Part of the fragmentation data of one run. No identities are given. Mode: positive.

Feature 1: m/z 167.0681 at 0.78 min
# Product m/z,rel. int.
121.1049,907
162.0012,1000

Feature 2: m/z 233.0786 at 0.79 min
# Product m/z,rel. int.
160.9734,72
198.1111,85
233.0795,1000

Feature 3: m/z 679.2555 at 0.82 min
# Product m/z,rel. int.
105.0268,27
287.8696,33
336.9918,29
337.0020,39
337.0375,25
337.1014,343
338.0047,22
338.0518,27
338.1023,109
339.1045,33
358.7628,33
365.1312,1000
366.1028,33
366.1441,142
367.1320,77
485.9881,30
507.0980,26
585.1328,24

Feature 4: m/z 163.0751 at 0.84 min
# Product m/z,rel. int.
105.0313,1000
127.0780,234

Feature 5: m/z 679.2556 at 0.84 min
# Product m/z,rel. int.
160.9892,51
228.0699,35
233.0606,28
300.7358,25
326.7362,21
337.1026,507
338.0637,30
338.1144,106
339.1128,50
355.0432,26
365.1352,1000
366.0753,26
366.1388,266
367.1453,27
390.9677,23
430.9428,30
485.0984,22
624.1694,29

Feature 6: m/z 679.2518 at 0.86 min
# Product m/z,rel. int.
163.0780,32
181.0505,23
267.0375,33
279.0346,35
336.9890,24
337.1008,504
338.0042,26
338.1074,96
339.1013,38
340.1037,22
365.0528,80
365.1349,1000
365.6635,29
366.0385,22
366.1391,177
368.0061,33
368.6778,28
563.0891,31

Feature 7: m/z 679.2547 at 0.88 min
# Product m/z,rel. int.
163.0830,27
164.0812,28
243.1071,35
263.0770,31
305.1805,32
335.1390,26
336.9971,30
337.0249,43
337.1071,448
338.0713,50
338.0994,133
339.1218,36
364.8260,29
365.0374,36
365.1359,1000
366.1364,217
367.1183,43
506.0133,27

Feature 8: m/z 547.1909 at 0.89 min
# Product m/z,rel. int.
130.0338,78
211.0405,30
231.0367,39
233.0713,70
234.0777,80
249.9226,49
337.0427,154
337.1080,1000
337.1518,33
338.0508,38
338.1130,219
339.1150,45
345.9275,24
411.1350,31
413.2726,46
473.0786,25
501.1711,24

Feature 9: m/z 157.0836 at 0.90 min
# Product m/z,rel. int.
110.0988,117
113.0498,60
139.0597,171
157.0829,1000

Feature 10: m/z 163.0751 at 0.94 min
# Product m/z,rel. int.
105.0360,702
163.0775,1000

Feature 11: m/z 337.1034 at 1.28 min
# Product m/z,rel. int.
183.1015,41
337.1010,1000

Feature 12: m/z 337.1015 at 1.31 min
# Product m/z,rel. int.
337.0741,434
337.1083,1000
337.2348,33
337.4885,27

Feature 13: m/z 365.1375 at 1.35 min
# Product m/z,rel. int.
159.5235,52
365.1394,1000

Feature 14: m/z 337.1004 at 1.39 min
# Product m/z,rel. int.
80.8316,105
337.0968,1000

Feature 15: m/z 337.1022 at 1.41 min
# Product m/z,rel. int.
231.0547,245
337.1057,1000

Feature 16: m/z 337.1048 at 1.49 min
# Product m/z,rel. int.
151.0762,79
337.1043,1000

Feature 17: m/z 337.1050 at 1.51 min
# Product m/z,rel. int.
195.0992,73
337.1049,1000

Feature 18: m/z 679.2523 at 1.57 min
# Product m/z,rel. int.
316.0192,70
337.0573,64
337.1020,772
338.1073,116
341.0165,22
364.9825,67
365.1358,1000
365.2231,39
365.8717,25
366.1251,205
664.1702,30
676.1696,45

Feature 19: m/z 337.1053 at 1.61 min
# Product m/z,rel. int.
202.9234,44
209.5666,86
337.1017,1000

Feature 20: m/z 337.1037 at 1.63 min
# Product m/z,rel. int.
97.9716,27
337.1057,1000

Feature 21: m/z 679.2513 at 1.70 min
# Product m/z,rel. int.
267.0423,48
336.9992,54
337.0245,59
337.0598,130
337.1045,780
338.0734,93
338.1076,326
339.1161,38
343.1524,50
365.0381,55
365.0851,227
365.1357,1000
366.1434,264
368.1368,37
389.0478,66
591.1661,41
597.9705,41
641.1898,60

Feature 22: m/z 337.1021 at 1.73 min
# Product m/z,rel. int.
221.2357,15
319.1317,39
337.1027,1000

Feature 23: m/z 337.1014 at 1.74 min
# Product m/z,rel. int.
101.7354,40
337.1008,1000

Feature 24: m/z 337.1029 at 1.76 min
# Product m/z,rel. int.
257.0713,1000

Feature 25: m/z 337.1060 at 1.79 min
# Product m/z,rel. int.
336.0203,23
337.0139,150
337.1009,1000
337.2240,12

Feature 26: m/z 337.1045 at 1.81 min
# Product m/z,rel. int.
179.0440,45
337.1018,1000

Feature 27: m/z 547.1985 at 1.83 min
# Product m/z,rel. int.
105.0275,42
169.0871,68
233.0791,113
234.0764,65
334.3589,41
337.0446,88
337.1039,1000
337.1796,24
338.1162,264
365.1203,64
366.0208,26
366.0577,54
418.0362,44

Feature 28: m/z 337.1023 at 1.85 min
# Product m/z,rel. int.
253.0128,110
283.1840,65
335.1798,47
337.1016,1000

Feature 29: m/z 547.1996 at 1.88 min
# Product m/z,rel. int.
153.9789,113
201.0360,132
233.0761,254
234.0652,113
244.1221,141
336.9427,69
337.1086,1000
338.0894,105
338.1198,138
354.9500,103
365.0784,71
365.1227,63
365.1488,159
366.1441,76
387.1292,88
439.1715,86
496.0896,103
544.2432,113

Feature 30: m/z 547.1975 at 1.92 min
# Product m/z,rel. int.
233.0346,75
233.0769,134
272.0937,76
303.0047,49
333.4052,22
336.6558,33
337.1074,1000
338.0136,68
338.0547,108
338.0760,106
338.1012,124
339.0886,20

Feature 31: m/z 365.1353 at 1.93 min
# Product m/z,rel. int.
167.0684,677
346.1202,1000
359.6780,500

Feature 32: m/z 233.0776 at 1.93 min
# Product m/z,rel. int.
179.0876,1000

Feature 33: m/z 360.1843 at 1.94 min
# Product m/z,rel. int.
163.0442,187
163.0775,1000
181.0474,119
183.1018,114
259.0850,76
323.1048,49
325.0997,108
329.0726,100
343.1126,70

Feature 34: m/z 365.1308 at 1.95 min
# Product m/z,rel. int.
181.0467,114
224.0356,132
357.2103,104
365.1314,1000

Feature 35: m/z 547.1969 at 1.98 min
# Product m/z,rel. int.
150.0357,167
221.9988,175
233.0831,211
337.1001,1000
338.1119,475
339.1117,127
455.2390,63
529.2737,84

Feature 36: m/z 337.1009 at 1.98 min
# Product m/z,rel. int.
336.1447,74
336.9872,135
337.0268,138
337.1047,1000

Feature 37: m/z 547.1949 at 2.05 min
# Product m/z,rel. int.
233.0778,271
234.0688,64
236.0949,57
283.0327,88
291.0892,105
307.0526,67
337.1045,1000
338.0710,70
338.1074,155
365.1427,51
483.1183,46
545.1628,53

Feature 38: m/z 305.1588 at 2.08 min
# Product m/z,rel. int.
114.0281,38
137.0518,170
138.0573,103
194.0200,80
253.1409,128
271.1005,131
305.1553,1000

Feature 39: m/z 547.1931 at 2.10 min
# Product m/z,rel. int.
160.9632,122
233.0635,95
237.0891,130
249.1069,101
267.0484,134
327.0683,78
336.9704,101
337.0337,196
337.0957,1000
338.1059,196
339.0848,80
387.1226,70
400.0794,52
450.1900,64
485.1165,89

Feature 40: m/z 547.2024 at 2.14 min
# Product m/z,rel. int.
203.1064,125
217.0443,87
225.0753,87
233.0045,219
233.0485,174
233.0758,139
301.1210,91
307.1272,78
315.0956,60
337.0154,64
337.1031,1000
338.0779,141
338.1082,173
365.1020,119
373.0685,69
423.0165,69
447.0743,73
464.9485,64

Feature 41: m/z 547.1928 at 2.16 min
# Product m/z,rel. int.
185.0865,61
232.9579,48
233.0341,72
299.0900,62
319.1326,69
337.0207,158
337.1033,1000
338.1066,164
347.1455,43
365.1143,171

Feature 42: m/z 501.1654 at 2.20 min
# Product m/z,rel. int.
111.0462,144
139.0453,107
209.0210,84
227.0807,97
252.9285,57
291.1056,136
311.0551,130
317.0879,193
331.3812,44
341.0508,141
349.1286,128
365.1103,102
457.2241,81
501.1603,1000

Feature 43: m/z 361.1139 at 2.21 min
# Product m/z,rel. int.
163.0406,216
163.0768,1000
164.0808,216
167.0665,274
181.0192,141
181.0444,606
184.9745,50
208.0826,154
208.1037,203
220.0955,212
233.0865,125
291.1913,170
299.1341,137
303.0696,154
321.2064,91
331.0518,141
343.0903,208

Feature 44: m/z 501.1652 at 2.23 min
# Product m/z,rel. int.
139.0372,107
204.0807,123
221.0798,79
260.8427,141
285.1490,71
289.1015,48
335.1925,111
366.1414,69
411.1125,91
453.0973,89
471.1111,46
488.1549,89
496.4127,61
498.5966,54
501.1654,1000

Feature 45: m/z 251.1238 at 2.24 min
# Product m/z,rel. int.
93.9586,48
251.1240,1000

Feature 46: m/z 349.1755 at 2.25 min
# Product m/z,rel. int.
95.0142,67
142.1344,39
153.0295,48
153.0507,42
154.0593,130
169.0511,60
170.0419,52
170.0652,66
185.0440,73
185.0793,732
186.0787,252
187.0781,65
251.0827,45
253.0782,36
271.1833,50
333.2536,42
346.2498,40
349.1806,1000

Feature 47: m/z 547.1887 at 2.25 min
# Product m/z,rel. int.
163.0810,157
187.0617,113
187.0938,227
203.8430,63
213.0826,123
219.1007,170
233.0836,370
249.1133,140
251.1256,193
257.1510,120
313.0913,127
336.9734,193
337.0318,263
337.0932,1000
338.1169,377
343.1442,207
366.0972,40
545.1556,107

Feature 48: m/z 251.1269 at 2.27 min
# Product m/z,rel. int.
221.0416,714
233.0937,1000

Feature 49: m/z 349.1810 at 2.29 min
# Product m/z,rel. int.
123.0430,35
170.0550,27
185.0339,30
185.0826,160
186.0548,25
186.0894,29
200.0451,32
211.0730,22
216.9244,20
231.0654,27
237.0569,12
272.0959,31
287.0669,25
293.0354,17
293.1663,8
319.0671,31
349.1792,1000

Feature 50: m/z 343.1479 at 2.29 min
# Product m/z,rel. int.
82.0632,162
99.0444,110
105.0238,104
106.0231,106
133.0830,244
134.0862,133
163.0330,67
163.0737,1000
164.0774,290
177.0616,90
177.1036,112
183.0951,142
239.1382,88
283.1617,81
299.0580,98
327.1429,106
327.2034,902
328.2132,190

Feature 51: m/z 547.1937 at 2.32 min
# Product m/z,rel. int.
137.0643,68
185.0793,76
229.0502,60
233.0766,158
234.0773,95
251.1151,81
337.0020,58
337.0570,118
337.1070,1000
338.0544,96
338.1068,181
349.1274,61
365.0656,46
382.0538,75
420.1988,75
498.1617,73
544.0658,56
545.2012,93

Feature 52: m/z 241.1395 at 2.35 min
# Product m/z,rel. int.
137.0978,212
165.1204,193
177.1615,206
178.0930,183
182.1570,46
194.0732,193
219.0231,229
241.1356,1000

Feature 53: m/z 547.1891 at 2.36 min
# Product m/z,rel. int.
109.0650,121
115.9551,80
149.1004,76
163.0375,93
181.0533,73
201.1533,89
233.0596,186
253.0794,93
303.0833,71
336.9077,101
336.9751,153
337.0047,125
337.0445,140
337.1003,1000
338.0929,264
365.1531,106
385.1030,80
409.0313,140

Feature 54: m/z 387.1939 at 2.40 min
# Product m/z,rel. int.
96.0722,188
125.0768,154
135.1140,190
149.0796,219
161.1347,193
177.1101,134
207.0862,106
207.1364,1000
208.1366,112
209.1544,126
225.1535,182
226.1481,235
239.1437,106
245.0240,148
283.1292,126
295.1324,95
313.1350,185
371.2316,501

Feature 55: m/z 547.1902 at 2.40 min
# Product m/z,rel. int.
165.0715,128
194.9722,123
207.1298,160
233.0783,677
234.0714,130
250.0292,185
267.1222,138
315.0822,120
335.0959,135
337.0107,105
337.0381,206
337.0997,1000
338.1079,536
339.0694,95
339.1119,268
339.1949,103
365.1231,188
371.1439,120

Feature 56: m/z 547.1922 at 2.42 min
# Product m/z,rel. int.
123.0425,124
149.0601,107
158.9865,117
163.0729,112
207.1235,185
233.0867,268
241.0638,95
273.0891,210
291.1258,98
304.1636,117
337.1015,1000
338.1029,259
340.1100,141
357.0812,107
359.0243,102
365.1304,110
442.9682,132
492.1028,100

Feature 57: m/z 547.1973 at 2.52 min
# Product m/z,rel. int.
133.0541,74
173.0615,65
184.0322,60
233.0770,182
235.0179,91
236.0829,113
267.1556,64
294.0236,49
328.0633,60
337.0665,189
337.1059,1000
338.1132,173
338.7838,49
339.0881,57
371.1482,70
401.1710,70
407.0538,83
485.0111,57

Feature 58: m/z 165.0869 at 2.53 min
# Product m/z,rel. int.
105.0371,110
119.0693,66
123.0588,72
133.0600,66
165.0907,1000

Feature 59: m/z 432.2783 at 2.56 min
# Product m/z,rel. int.
89.0638,89
133.0842,196
177.1144,151
181.0491,165
181.1155,86
239.1358,89
267.0500,89
282.1219,96
303.0883,128
304.0881,82
309.2024,91
334.0839,83
415.1592,89
415.2526,1000
416.2062,80
416.2623,424
417.2645,171
432.2734,519

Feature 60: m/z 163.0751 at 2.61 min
# Product m/z,rel. int.
105.0184,1000
105.0310,733
139.9610,311

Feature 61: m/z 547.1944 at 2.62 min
# Product m/z,rel. int.
167.0530,72
206.0967,76
233.0634,86
233.0816,122
234.0573,52
234.0830,67
251.1174,74
271.1272,62
309.1868,73
326.0851,65
337.0616,231
337.1020,1000
337.1682,98
338.1000,257
339.1183,73
365.0962,59
492.2546,86
532.2108,76

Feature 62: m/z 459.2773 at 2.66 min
# Product m/z,rel. int.
89.0619,364
105.0663,125
107.0578,166
113.0824,129
119.0869,123
133.0885,437
177.0772,160
177.1090,1000
204.0214,116
221.1393,272
229.0499,119
233.0201,162
233.0772,129
249.0675,291
251.0843,121
263.0703,147
309.2010,170
371.2252,177

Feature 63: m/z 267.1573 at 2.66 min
# Product m/z,rel. int.
161.0942,64
167.0809,83
172.0480,101
183.0470,47
185.0754,28
201.1447,45
209.1106,58
232.0249,41
237.1072,58
249.0793,33
249.1166,213
249.1413,78
250.1125,40
250.1523,61
250.1761,62
267.1544,1000

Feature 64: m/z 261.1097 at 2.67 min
# Product m/z,rel. int.
99.0502,756
178.9862,535
185.1216,849
209.1612,407
224.1433,570
225.1573,698
227.1668,1000
229.2105,209
242.2118,337

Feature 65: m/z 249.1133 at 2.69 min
# Product m/z,rel. int.
141.0717,143
144.0612,138
153.0859,179
157.0714,113
161.0744,121
161.0968,168
163.0961,146
169.0773,130
171.1091,193
172.0894,127
175.1111,110
187.0730,303
188.0874,47
205.0556,77
217.0970,151
218.0685,121
249.1161,1000

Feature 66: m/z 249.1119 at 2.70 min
# Product m/z,rel. int.
145.0852,613
161.0969,602
187.0381,579
187.0662,613
188.0769,500
189.0935,523
197.0152,579
204.0713,965
206.0986,568
209.1601,511
215.1713,738
217.0947,398
218.0742,386
218.0992,1000
219.0882,523
231.1076,704
231.1293,613
233.1149,488

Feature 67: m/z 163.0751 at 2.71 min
# Product m/z,rel. int.
103.0584,115
105.0358,167
106.0418,141
145.0680,106
163.0734,1000

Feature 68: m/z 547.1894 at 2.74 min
# Product m/z,rel. int.
181.0462,67
214.0802,62
233.0763,218
251.0005,40
261.0432,52
262.1003,45
265.0957,42
291.0346,34
307.0904,40
309.1310,47
312.1574,45
319.9398,46
337.1043,1000
338.1165,113
349.1534,41
391.1575,47
451.1755,45
545.1487,45

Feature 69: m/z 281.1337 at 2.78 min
# Product m/z,rel. int.
139.0293,88
155.0881,97
165.0451,97
165.0916,149
171.1323,113
183.0939,97
212.1720,124
215.0984,48
221.1286,97
227.0927,145
247.0938,100
247.2341,100
263.1519,113
265.1488,165
279.1180,124
281.1365,1000

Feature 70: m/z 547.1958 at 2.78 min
# Product m/z,rel. int.
137.0566,112
181.0532,72
195.1314,78
211.0940,72
228.0902,126
233.0838,125
261.0496,109
265.0916,115
267.1634,125
300.1809,78
307.1521,126
336.9265,100
337.1050,1000
338.1013,511
339.0974,76
354.9812,123
487.1989,81
545.1794,75

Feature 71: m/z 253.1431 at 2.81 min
# Product m/z,rel. int.
99.0434,242
121.0587,117
127.0655,260
149.0049,170
158.0513,354
177.0180,292
182.0554,256
190.0673,152
193.0521,1000
201.0476,292
209.0694,179
209.1190,206
235.1311,363
253.1447,637

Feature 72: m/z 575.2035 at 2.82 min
# Product m/z,rel. int.
97.0682,104
101.0513,95
260.1542,106
261.1107,680
263.1310,87
305.1049,99
321.1464,90
337.1055,494
337.1452,104
338.0589,128
338.1171,114
365.0519,139
365.0862,197
365.1377,421
366.1414,215
417.1658,96
443.1978,119
575.2015,1000

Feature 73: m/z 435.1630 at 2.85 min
# Product m/z,rel. int.
167.0624,876
168.0755,407
181.0192,212
181.0466,922
201.0450,195
213.0799,218
218.0508,231
221.0832,225
231.1796,234
233.0380,212
233.0791,847
235.0939,430
263.0800,257
265.1060,231
355.1160,205
401.1470,238
417.0795,456
417.1540,1000

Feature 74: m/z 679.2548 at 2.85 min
# Product m/z,rel. int.
137.0960,39
181.0497,61
249.1023,60
300.9540,53
336.9889,54
337.0356,55
337.1043,637
338.1044,183
347.1117,42
349.1682,41
365.1346,1000
366.1411,381
367.1414,82
368.1421,39
421.1234,58
435.1549,40
486.8341,47
605.1769,42

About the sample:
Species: Homo sapiens
Acquired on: maXis
Method: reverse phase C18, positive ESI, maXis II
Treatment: decomposition of donor body outdoors
Clinical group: deceased
Extract: 80% methanol
Material: skin swab
Data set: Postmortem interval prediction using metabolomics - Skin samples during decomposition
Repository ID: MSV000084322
